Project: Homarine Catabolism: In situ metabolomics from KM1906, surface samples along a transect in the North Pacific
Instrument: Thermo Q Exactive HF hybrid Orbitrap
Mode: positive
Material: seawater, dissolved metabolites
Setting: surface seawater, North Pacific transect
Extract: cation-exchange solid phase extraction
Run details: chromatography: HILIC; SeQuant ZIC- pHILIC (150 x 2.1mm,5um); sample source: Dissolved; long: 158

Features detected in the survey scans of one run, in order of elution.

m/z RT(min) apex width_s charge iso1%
199.127 6.58 1.8e4 24 - -
188.027 6.58 1.7e4 24 - -
126.128 6.58 1.7e4 11 - -
128.071 6.58 1.5e4 36 - -
225.033 6.63 2.5e4 25 - -
188.032 6.63 2.4e4 40 - -
306.181 6.63 1.7e4 12 - -
142.086 6.64 2.2e4 49 - -
234.134 6.64 1.8e4 38 - -
104.037 6.64 1.7e4 20 - -
78.956 6.64 1.5e4 20 - -
115.076 6.64 1.5e4 7 - -
240.142 6.66 5.9e4 110 - -
211.108 6.66 4.7e4 44 - -
150.078 6.66 1.7e4 18 - -
98.090 6.67 1.7e4 20 - -
166.050 6.70 5.5e4 44 - -
399.395 6.73 2.1e4 6 - -
73.040 6.73 1.7e4 24 - -
88.096 6.73 1.6e4 45 - -
211.200 6.75 1.7e4 29 - -
136.112 6.75 1.5e4 19 - -
141.066 6.78 4.0e4 30 - -
148.039 6.78 2.7e4 56 - -
552.872 6.78 1.8e4 48 - -
144.102 6.80 6.8e4 29 - -
432.239 6.80 1.7e4 13 - -
121.102 6.80 1.6e4 8 - -
196.081 6.80 1.5e4 28 - -
160.097 6.81 2.0e4 28 - -
124.112 6.81 1.7e4 35 - -
185.117 6.83 1.5e4 10 - -
113.060 6.87 1.8e4 19 - -
91.051 6.91 3.3e4 6 - -
388.212 6.91 2.2e4 18 - -
80.948 6.91 1.9e4 16 - -
228.123 6.91 1.6e4 6 - -
162.985 6.92 2.5e4 20 - -
143.107 6.92 1.6e4 22 - -
209.043 6.94 3.4e4 23 - -
162.113 6.94 2.9e4 14 - -
140.082 6.94 1.7e4 37 - -
468.973 6.94 1.5e4 20 - -
230.917 6.94 1.5e4 19 - -
98.090 6.97 2.5e4 8 - -
208.118 6.97 1.8e4 23 - -
145.170 6.99 1.5e4 9 - -
196.081 7.00 1.5e4 12 - -
343.154 7.03 2.1e4 73 - -
105.034 7.03 2.1e4 85 - -
128.071 7.03 1.8e4 12 - -
130.065 7.05 1.6e4 11 - -
170.118 7.05 1.5e4 16 - -
160.133 7.05 1.5e4 9 - -
269.057 7.06 4.8e4 22 - -
219.048 7.06 2.3e4 18 - -
202.144 7.06 1.8e4 8 - -
246.243 7.06 1.6e4 14 - -
189.149 7.06 1.5e4 5 - -
153.128 7.06 1.5e4 17 - -
457.069 7.08 2.8e4 31 - -
111.081 7.08 2.1e4 48 - -
128.144 7.08 1.8e4 25 - -
139.112 7.08 1.7e4 19 - -
144.081 7.09 1.9e4 17 - -
199.049 7.09 1.6e4 16 - -
233.090 7.11 4.6e4 11 - -
107.061 7.11 2.9e4 23 - -
228.092 7.11 2.6e4 12 - -
189.066 7.11 2.4e4 24 - -
106.066 7.11 2.4e4 22 - -
97.051 7.11 2.4e4 13 - -
186.197 7.11 2.3e4 41 - -
399.891 7.11 2.2e4 15 - -
126.092 7.11 2.2e4 17 - -
188.128 7.11 2.0e4 81 - -
124.040 7.11 2.0e4 10 - -
110.060 7.11 1.9e4 49 - -
425.267 7.11 1.8e4 33 - -
124.113 7.11 1.7e4 5 - -
157.097 7.13 5.5e4 26 - -
134.033 7.13 3.8e4 16 - -
285.973 7.13 3.6e4 31 - -
96.056 7.13 3.5e4 28 - -
69.045 7.13 3.1e4 17 - -
123.056 7.13 2.5e4 22 - -
140.034 7.13 2.4e4 12 - -
98.091 7.13 2.1e4 8 - -
113.047 7.13 1.8e4 12 - -
151.087 7.13 1.5e4 16 - -
116.052 7.14 6.0e4 19 - -
89.080 7.14 3.6e4 55 - -
85.051 7.14 2.5e4 18 - -
168.158 7.14 2.2e4 32 - -
208.181 7.14 2.1e4 66 - -
148.097 7.14 2.1e4 16 - -
262.144 7.14 2.1e4 46 - -
145.097 7.14 1.9e4 22 - -
240.232 7.14 1.8e4 12 - -
122.072 7.14 1.7e4 6 - -
